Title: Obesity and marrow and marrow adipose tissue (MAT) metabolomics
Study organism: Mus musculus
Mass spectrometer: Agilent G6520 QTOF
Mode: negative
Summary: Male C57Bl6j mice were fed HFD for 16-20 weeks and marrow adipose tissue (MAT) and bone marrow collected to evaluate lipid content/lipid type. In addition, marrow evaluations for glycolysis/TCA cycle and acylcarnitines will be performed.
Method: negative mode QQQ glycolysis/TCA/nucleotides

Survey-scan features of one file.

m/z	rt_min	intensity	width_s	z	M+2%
214.918	29.57	8.2e2	37	-	-
486.257	29.59	1.3e3	26	-	-
388.972	29.59	7.2e2	11	-	-
485.267	29.59	7.2e2	31	-	-
460.241	29.61	1.1e3	22	-	-
663.355	29.61	1.0e3	23	-	-
514.294	29.61	8.5e2	21	-	-
329.929	29.61	8.4e2	8	-	-
500.260	29.61	6.9e2	7	-	-
339.199	29.61	6.7e2	43	-	-
543.292	29.62	7.6e2	25	-	-
494.974	29.62	7.5e2	46	-	-
418.235	29.62	6.9e2	9	-	-
260.923	29.64	9.5e2	19	-	-
319.094	29.64	7.7e2	6	-	-
343.106	29.64	6.7e2	6	-	-
249.977	29.66	1.2e3	38	-	-
198.957	29.66	1.2e3	64	-	-
419.214	29.66	9.6e2	12	-	-
157.125	29.66	8.2e2	13	-	-
491.277	29.66	8.0e2	20	-	-
221.844	29.66	7.2e2	69	-	-
348.882	29.67	9.3e2	80	-	-
367.067	29.67	8.2e2	25	-	-
438.970	29.67	7.9e2	42	-	-
136.891	29.67	7.6e2	13	-	-
132.870	29.69	8.0e2	123	-	-
699.354	29.69	7.4e2	10	-	-
488.967	29.69	6.6e2	51	-	-
263.055	29.71	1.1e3	12	-	-
446.243	29.71	1.0e3	42	-	-
494.976	29.74	9.4e2	14	-	-
663.347	29.74	8.5e2	9	-	-
318.071	29.74	8.2e2	15	-	-
423.095	29.74	8.1e2	14	-	-
285.049	29.74	6.8e2	13	-	-
401.204	29.74	6.6e2	21	-	-
233.062	29.77	1.1e3	10	-	-
259.819	29.77	7.8e2	23	-	-
195.034	29.79	1.1e3	34	-	-
329.926	29.79	9.2e2	10	-	-
516.282	29.79	8.9e2	41	-	-
380.908	29.79	7.2e2	34	-	-
531.291	29.80	1.1e3	15	-	-
431.181	29.80	8.0e2	10	-	-
418.235	29.80	7.3e2	11	-	-
543.298	29.80	6.8e2	15	-	-
673.352	29.82	7.8e2	63	-	-
460.235	29.82	7.7e2	5	-	-
352.860	29.84	8.9e2	52	-	-
471.257	29.84	8.8e2	31	-	-
272.887	29.84	7.3e2	18	-	-
753.379	29.84	6.9e2	43	-	-
348.877	29.84	6.9e2	10	-	-
309.104	29.85	1.0e3	41	-	-
531.299	29.85	8.8e2	12	-	-
445.236	29.85	8.1e2	6	-	-
359.112	29.85	6.9e2	9	-	-
538.966	29.89	1.0e3	7	-	-
285.048	29.89	6.8e2	20	-	-
249.978	29.90	1.1e3	6	-	-
432.267	29.90	8.6e2	49	-	-
500.264	29.90	7.2e2	14	-	-
502.264	29.92	1.1e3	20	-	-
729.361	29.92	9.6e2	110	-	-
297.030	29.92	7.0e2	8	-	-
318.067	29.92	7.0e2	11	-	-
171.137	29.94	7.6e2	34	-	-
661.378	29.95	8.7e2	9	-	-
418.228	29.97	7.0e2	9	-	-
530.313	29.99	1.2e3	34	-	-
270.900	29.99	1.1e3	12	-	-
490.278	29.99	1.1e3	19	-	-
663.350	29.99	9.1e2	49	-	-
230.917	29.99	6.9e2	53	-	-
299.823	30.00	8.5e2	95	-	-
460.231	30.00	8.1e2	16	-	-
514.290	30.02	7.5e2	25	-	-
475.279	30.02	6.9e2	10	-	-
263.058	30.04	1.2e3	44	-	-
504.289	30.04	9.8e2	17	-	-
699.358	30.04	6.8e2	27	-	-
346.096	30.05	1.0e3	58	-	-
637.344	30.05	8.6e2	25	-	-
544.301	30.05	7.7e2	21	-	-
171.141	30.05	6.8e2	10	-	-
517.282	30.07	1.2e3	20	1	55
368.888	30.09	6.8e2	66	-	-
372.139	30.10	7.9e2	69	-	-
367.068	30.10	7.9e2	14	-	-
214.915	30.10	7.8e2	24	-	-
272.890	30.10	7.3e2	13	-	-
269.250	30.10	7.1e2	28	-	-
543.289	30.10	6.8e2	26	-	-
407.281	30.14	1.0e3	55	-	-
338.903	30.14	9.1e2	6	-	-
156.947	30.14	8.4e2	41	-	-
445.238	30.14	8.2e2	19	-	-
262.068	30.15	8.3e2	9	-	-
328.021	30.17	6.7e2	15	-	-
318.072	30.19	7.1e2	16	-	-
293.893	30.20	1.1e3	55	-	-
329.926	30.20	7.8e2	7	-	-
475.284	30.20	6.6e2	13	-	-
447.277	30.22	9.0e2	5	-	-
499.278	30.22	8.6e2	25	-	-
543.293	30.22	7.0e2	62	-	-
330.087	30.24	8.0e2	19	-	-
289.091	30.24	7.2e2	9	-	-
500.264	30.24	6.9e2	5	-	-
532.310	30.24	6.8e2	16	-	-
502.260	30.25	1.3e3	94	-	-
291.102	30.25	1.0e3	37	-	-
297.031	30.25	9.3e2	54	-	-
194.988	30.25	7.6e2	15	-	-
293.183	30.25	7.3e2	8	-	-
331.922	30.27	1.1e3	104	-	-
276.937	30.27	1.1e3	8	-	-
531.295	30.27	9.8e2	51	-	-
407.285	30.27	9.0e2	8	-	-
458.225	30.27	7.8e2	17	-	-
486.255	30.29	1.2e3	109	-	-
275.107	30.29	1.0e3	32	-	-
446.242	30.29	8.1e2	54	-	-
460.234	30.29	7.5e2	35	-	-
297.154	30.29	7.4e2	39	-	-
545.294	30.30	9.2e2	65	-	-
504.282	30.30	9.2e2	9	-	-
132.869	30.30	7.6e2	70	-	-
221.844	30.32	6.8e2	45	-	-
171.139	30.34	8.6e2	17	-	-
474.258	30.35	9.1e2	21	-	-
193.056	30.35	8.5e2	11	-	-
263.057	30.37	1.1e3	11	-	-
390.131	30.37	1.1e3	63	-	-
260.922	30.37	1.0e3	43	-	-
195.036	30.37	8.9e2	26	-	-
318.066	30.37	7.4e2	7	-	-
334.143	30.37	7.4e2	43	-	-
270.938	30.39	8.0e2	16	-	-
157.124	30.39	7.7e2	50	-	-
348.887	30.39	7.1e2	7	-	-
198.957	30.40	1.2e3	83	-	-
447.271	30.40	9.2e2	14	-	-
418.231	30.40	6.9e2	21	-	-
281.251	30.42	1.1e3	50	-	-
517.276	30.43	1.0e3	7	-	-
294.892	30.43	1.0e3	77	-	-
329.928	30.45	7.5e2	26	-	-
358.159	30.45	7.1e2	81	-	-
579.330	30.45	6.8e2	26	-	-
474.242	30.47	8.4e2	14	-	-
504.287	30.48	8.5e2	25	-	-
530.305	30.48	7.6e2	21	-	-
164.838	30.48	7.5e2	130	-	-
276.934	30.50	1.2e3	38	-	-
530.316	30.50	8.3e2	21	-	-
250.049	30.50	7.9e2	7	-	-
637.341	30.50	7.2e2	16	-	-
458.231	30.50	6.7e2	19	-	-
233.061	30.52	1.1e3	4	-	-
275.105	30.52	1.0e3	25	-	-
235.924	30.52	8.4e2	87	-	-
416.270	30.52	7.8e2	29	-	-
419.216	30.53	8.8e2	27	-	-
250.044	30.55	1.0e3	13	-	-
418.236	30.57	7.3e2	14	-	-
270.900	30.58	1.2e3	27	-	-
263.060	30.58	1.1e3	22	-	-
309.104	30.58	1.1e3	111	-	-
219.847	30.60	1.0e3	114	-	-
293.181	30.62	8.9e2	30	-	-
447.259	30.62	8.1e2	10	-	-
419.209	30.62	6.8e2	25	-	-
128.036	30.63	9.2e2	87	-	-
318.066	30.63	6.6e2	19	-	-
671.343	30.63	6.6e2	7	1	-
275.110	30.65	9.7e2	10	-	-
285.101	30.65	9.4e2	21	-	-
440.875	30.65	8.7e2	48	-	-
462.267	30.65	7.9e2	8	-	-
299.822	30.65	7.1e2	20	-	-
193.058	30.67	7.8e2	8	-	-
352.861	30.67	7.5e2	23	-	-
227.201	30.68	9.0e2	12	-	-
297.825	30.70	1.0e3	30	-	-
372.139	30.70	9.5e2	53	-	-
253.219	30.70	7.3e2	38	-	-
348.885	30.70	6.7e2	9	-	-
367.063	30.72	9.1e2	12	-	-
348.879	30.72	7.7e2	16	-	-
458.222	30.72	7.2e2	18	-	-
360.146	30.72	7.2e2	31	-	-
622.327	30.73	8.3e2	75	-	-
394.979	30.73	8.2e2	25	-	-
270.940	30.73	7.2e2	11	-	-
195.033	30.75	9.8e2	20	-	-
490.287	30.75	7.1e2	7	-	-
517.281	30.77	1.2e3	26	-	-
272.887	30.77	8.2e2	60	-	-
